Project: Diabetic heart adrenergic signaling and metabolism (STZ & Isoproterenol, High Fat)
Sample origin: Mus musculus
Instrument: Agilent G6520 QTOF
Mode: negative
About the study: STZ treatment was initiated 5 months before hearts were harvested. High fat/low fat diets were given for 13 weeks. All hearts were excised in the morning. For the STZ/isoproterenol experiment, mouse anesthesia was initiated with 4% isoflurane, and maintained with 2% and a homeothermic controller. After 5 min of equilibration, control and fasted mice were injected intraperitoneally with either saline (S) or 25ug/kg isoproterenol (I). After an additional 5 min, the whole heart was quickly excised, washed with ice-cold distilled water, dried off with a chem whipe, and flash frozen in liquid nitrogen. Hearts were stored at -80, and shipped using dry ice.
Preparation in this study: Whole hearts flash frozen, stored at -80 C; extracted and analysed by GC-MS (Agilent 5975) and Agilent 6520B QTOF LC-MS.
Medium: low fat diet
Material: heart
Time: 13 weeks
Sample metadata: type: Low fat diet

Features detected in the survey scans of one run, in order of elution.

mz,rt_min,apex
1015.521,9.19,8.6e2
117.049,9.19,8.1e2
330.946,9.20,2.4e3
622.929,9.20,2.1e3
533.894,9.20,1.1e3
129.034,9.20,8.3e2
196.017,9.22,2.8e3
586.026,9.22,2.5e3
321.069,9.22,1.3e3
461.017,9.22,1.3e3
206.004,9.22,1.1e3
287.915,9.22,1.1e3
535.891,9.22,1.1e3
790.976,9.22,9.9e2
733.019,9.22,8.1e2
935.491,9.22,7.5e2
314.024,9.24,3.7e3
360.220,9.24,2.7e3
643.986,9.24,1.3e3
331.249,9.24,9.7e2
354.016,9.24,7.6e2
460.089,9.25,3.4e3
496.991,9.25,3.3e3
183.005,9.25,1.4e3
386.902,9.25,1.4e3
607.079,9.25,1.1e3
441.035,9.25,1.1e3
910.481,9.25,7.9e2
461.086,9.25,7.8e2
665.036,9.27,1.1e3
176.974,9.27,1.0e3
556.946,9.27,9.8e2
465.102,9.27,7.4e2
554.949,9.29,1.3e3
482.071,9.29,1.2e3
388.901,9.29,1.1e3
287.918,9.29,8.4e2
411.968,9.29,8.1e2
371.981,9.30,1.4e3
498.992,9.30,1.3e3
577.997,9.32,1.1e3
792.533,9.32,8.0e2
109.033,9.34,3.3e3
256.222,9.34,1.6e3
520.044,9.34,1.0e3
102.050,9.34,9.1e2
409.954,9.35,1.9e3
572.273,9.35,1.9e3
443.112,9.35,1.1e3
915.519,9.35,1.1e3
129.039,9.35,1.0e3
284.251,9.35,8.4e2
636.184,9.35,7.9e2
388.905,9.35,7.8e2
978.618,9.37,3.2e3
518.045,9.37,2.5e3
407.957,9.37,2.2e3
282.948,9.37,1.1e3
467.911,9.37,8.6e2
267.059,9.37,8.5e2
465.913,9.37,7.4e2
576.004,9.39,1.5e3
342.122,9.39,1.5e3
597.060,9.39,1.3e3
686.090,9.39,1.2e3
329.071,9.39,1.2e3
443.117,9.39,1.2e3
503.129,9.39,1.1e3
578.003,9.39,1.0e3
196.058,9.39,8.3e2
1036.573,9.39,8.0e2
482.136,9.39,7.5e2
539.108,9.40,2.5e3
481.143,9.40,1.9e3
262.963,9.40,1.6e3
503.122,9.40,1.3e3
541.105,9.40,1.2e3
540.023,9.40,8.7e2
397.050,9.40,7.9e2
198.947,9.40,7.3e2
429.010,9.42,2.7e3
486.967,9.42,1.2e3
232.034,9.42,1.0e3
150.008,9.42,1.0e3
228.051,9.42,8.1e2
931.526,9.42,8.0e2
357.060,9.44,3.4e3
393.035,9.44,2.9e3
260.965,9.44,2.1e3
592.236,9.44,1.8e3
450.991,9.44,1.5e3
561.080,9.44,9.7e2
577.997,9.44,8.9e2
715.237,9.45,1.2e3
488.964,9.45,1.2e3
336.080,9.45,8.9e2
373.049,9.47,2.3e3
626.199,9.47,1.9e3
282.945,9.47,1.5e3
635.183,9.47,1.4e3
415.017,9.47,1.4e3
649.190,9.47,1.0e3
397.053,9.47,8.9e2
816.227,9.47,7.8e2
452.988,9.47,7.5e2
758.274,9.49,1.5e3
765.494,9.49,1.0e3
832.545,9.49,1.0e3
206.005,9.49,9.6e2
167.148,9.49,9.4e2
737.221,9.49,8.4e2
779.460,9.49,8.0e2
169.033,9.49,7.5e2
330.952,9.50,2.3e3
758.268,9.50,1.6e3
312.983,9.50,1.5e3
650.185,9.50,1.3e3
844.521,9.50,1.2e3
930.523,9.50,1.1e3
172.050,9.50,8.3e2
847.463,9.50,7.9e2
129.037,9.50,7.4e2
103.033,9.52,2.2e3
264.981,9.52,2.1e3
481.212,9.52,2.1e3
612.205,9.52,1.1e3
627.206,9.52,8.4e2
226.987,9.54,2.2e3
648.183,9.54,1.9e3
152.985,9.54,1.3e3
285.082,9.54,8.7e2
332.947,9.54,8.5e2
829.479,9.54,8.5e2
472.974,9.54,7.8e2
266.978,9.54,7.4e2
820.540,9.55,1.5e3
312.986,9.55,1.3e3
370.944,9.55,1.1e3
284.943,9.57,9.6e2
305.233,9.57,7.4e2
390.905,9.58,9.1e2
388.906,9.60,1.2e3
322.936,9.60,8.2e2
446.865,9.60,7.6e2
345.870,9.60,7.6e2
138.046,9.62,1.2e3
604.217,9.62,8.6e2
546.259,9.63,2.7e3
370.940,9.63,9.2e2
810.474,9.65,9.2e2
378.950,9.65,7.9e2
544.244,9.67,3.3e3
125.000,9.67,1.3e3
566.228,9.67,1.1e3
784.461,9.67,1.0e3
442.115,9.67,1.0e3
769.466,9.67,8.6e2
400.854,9.67,8.1e2
522.260,9.68,1.8e3
566.222,9.68,1.1e3
287.914,9.68,1.0e3
547.262,9.68,8.3e2
232.988,9.68,7.4e2
248.880,9.70,1.5e3
801.441,9.70,9.0e2
541.119,9.70,8.4e2
345.874,9.70,8.1e2
201.113,9.70,7.9e2
261.120,9.72,3.2e3
159.092,9.72,2.7e3
162.950,9.72,1.4e3
829.459,9.72,1.1e3
285.087,9.72,8.9e2
357.218,9.72,8.2e2
582.248,9.72,7.8e2
410.801,9.72,7.7e2
304.843,9.73,1.5e3
289.045,9.73,8.7e2
98.944,9.73,8.2e2
991.950,9.75,1.2e3
180.916,9.77,2.8e3
228.919,9.77,2.4e3
352.844,9.77,1.4e3
138.932,9.77,1.0e3
187.089,9.77,7.7e2
288.875,9.77,7.4e2
182.912,9.78,9.0e2
344.832,9.78,8.7e2
334.879,9.78,8.7e2
958.204,9.78,7.4e2
294.889,9.80,1.7e3
240.868,9.80,1.6e3
222.920,9.80,8.0e2
465.103,9.80,7.7e2
784.459,9.82,1.3e3
126.001,9.83,2.6e3
238.871,9.83,2.0e3
286.875,9.83,1.6e3
180.994,9.83,1.0e3
165.999,9.83,7.4e2
116.958,9.85,3.1e3
599.212,9.85,8.3e2
285.085,9.85,8.0e2
520.247,9.87,1.4e3
847.467,9.87,1.1e3
198.950,9.87,1.1e3
188.990,9.87,1.1e3
204.902,9.87,1.0e3
829.472,9.87,9.8e2
136.882,9.87,9.2e2
364.795,9.87,8.1e2
74.019,9.87,8.0e2
176.972,9.88,2.0e3
164.968,9.88,1.1e3
306.839,9.88,1.1e3
156.946,9.88,8.7e2
232.987,9.88,7.6e2
198.880,9.92,2.5e3
161.983,9.92,1.4e3
176.033,9.93,2.9e3
325.090,9.93,1.9e3
792.542,9.93,9.4e2
200.877,9.95,2.0e3
352.842,9.95,9.7e2
637.180,9.95,8.9e2
890.511,9.97,1.0e3
832.540,9.97,8.9e2
821.550,9.97,8.2e2
256.837,9.98,2.3e3
153.018,9.98,1.7e3
260.831,9.98,8.2e2
188.993,10.02,2.0e3
576.470,10.02,7.7e2
861.506,10.03,9.7e2
258.834,10.05,2.0e3
115.032,10.05,1.2e3
284.254,10.05,7.5e2
806.476,10.07,8.1e2
250.820,10.08,1.3e3
110.064,10.10,1.0e3
519.088,10.10,1.0e3
190.991,10.10,9.4e2
248.823,10.10,8.3e2
113.028,10.12,2.6e3
823.450,10.12,8.8e2
152.925,10.12,7.7e2
575.472,10.12,7.3e2
629.521,10.13,1.3e3
360.112,10.13,9.0e2
791.509,10.13,8.8e2
212.008,10.15,3.6e3
114.012,10.15,1.6e3
765.491,10.15,1.3e3
132.911,10.15,8.3e2
325.015,10.17,1.3e3
154.870,10.17,1.3e3
181.996,10.17,9.0e2
884.500,10.17,8.6e2
502.609,10.17,8.4e2
248.825,10.17,8.1e2
150.877,10.18,2.7e3
248.958,10.18,1.3e3
235.025,10.18,1.3e3
886.514,10.18,1.2e3
274.039,10.18,1.2e3
820.436,10.20,3.6e3
750.495,10.20,9.0e2
984.442,10.20,8.4e2
125.995,10.20,7.5e2
628.517,10.21,2.9e3
367.225,10.21,1.5e3
251.090,10.21,1.2e3
986.440,10.21,1.2e3
325.020,10.21,1.2e3
135.022,10.21,9.3e2
910.510,10.21,8.0e2
152.873,10.23,3.0e3
266.789,10.23,2.7e3
846.463,10.23,2.6e3
885.514,10.23,2.2e3
796.516,10.23,1.4e3
343.199,10.23,9.3e2
137.025,10.23,9.1e2
292.115,10.23,9.0e2
279.121,10.23,7.9e2
904.425,10.23,7.8e2
94.918,10.25,3.4e3
270.783,10.25,3.1e3
395.082,10.25,1.9e3
258.905,10.25,1.3e3
249.022,10.25,1.2e3
173.071,10.25,1.2e3
768.503,10.25,1.1e3
345.072,10.25,9.8e2
326.742,10.25,9.5e2
187.053,10.25,8.8e2
781.500,10.25,8.5e2
880.394,10.25,8.1e2
300.099,10.25,7.6e2
421.206,10.26,2.5e3
844.525,10.26,2.2e3
283.072,10.26,1.6e3
208.921,10.26,1.4e3
630.517,10.26,1.2e3
210.830,10.26,9.2e2
703.476,10.26,9.0e2
394.086,10.26,8.1e2
500.616,10.26,7.9e2
132.906,10.26,7.6e2
794.518,10.28,3.3e3
926.486,10.28,2.8e3
247.028,10.28,2.5e3
821.441,10.28,2.1e3
878.400,10.28,1.2e3
272.782,10.28,1.0e3
442.657,10.28,8.3e2
96.915,10.28,7.5e2
210.919,10.28,7.4e2
187.097,10.30,1.6e3
136.883,10.30,1.3e3
217.107,10.30,1.2e3
188.025,10.30,9.2e2
144.036,10.31,1.5e3
765.498,10.31,1.4e3
791.512,10.31,9.5e2
232.909,10.31,8.3e2
521.085,10.35,7.4e2
116.958,10.36,2.6e3
316.790,10.36,9.3e2
116.958,10.38,2.5e3
238.872,10.38,2.0e3
167.032,10.38,8.5e2
204.900,10.40,1.3e3
810.471,10.40,1.0e3
785.462,10.40,8.9e2
288.870,10.40,7.5e2
248.881,10.41,1.5e3
327.216,10.41,1.1e3
180.995,10.41,1.0e3
344.833,10.41,9.8e2
198.949,10.41,9.5e2
392.836,10.41,7.4e2
890.514,10.43,8.7e2
832.519,10.43,8.5e2
204.956,10.43,7.6e2
603.934,10.43,7.4e2
246.884,10.45,3.8e3
294.888,10.45,1.4e3
182.912,10.45,9.7e2
860.488,10.45,9.1e2
410.801,10.45,8.0e2
198.880,10.46,2.6e3
162.949,10.46,1.2e3
164.968,10.46,1.2e3
362.800,10.46,9.5e2
829.468,10.46,7.9e2
228.918,10.48,1.9e3
352.845,10.48,1.2e3
309.069,10.48,1.1e3
304.840,10.50,1.8e3
270.960,10.50,1.8e3
240.868,10.50,1.3e3
306.837,10.50,1.2e3
283.056,10.50,9.4e2
503.153,10.51,1.6e3
303.217,10.51,8.4e2
785.454,10.51,7.4e2
148.976,10.53,2.6e3
286.876,10.53,1.7e3
283.052,10.53,1.1e3
172.011,10.53,8.4e2
112.043,10.53,7.7e2
280.224,10.55,1.3e3
222.001,10.55,8.6e2
108.983,10.56,3.5e3
192.994,10.56,2.9e3
171.016,10.56,2.8e3
89.017,10.56,2.5e3
922.580,10.56,2.5e3
146.973,10.56,1.8e3
200.877,10.56,1.7e3
150.988,10.56,1.7e3
223.003,10.56,1.5e3
143.043,10.56,1.2e3
293.020,10.56,9.4e2
110.998,10.58,3.3e3
129.009,10.58,1.9e3
176.972,10.58,1.6e3
130.042,10.58,1.4e3
848.454,10.58,1.1e3
87.002,10.60,1.9e3
232.988,10.60,9.8e2
190.983,10.60,9.1e2
248.958,10.60,8.9e2
848.562,10.60,7.9e2
298.974,10.61,7.4e2
810.477,10.61,7.4e2
181.038,10.65,1.6e3
214.035,10.65,1.5e3
200.048,10.65,1.2e3
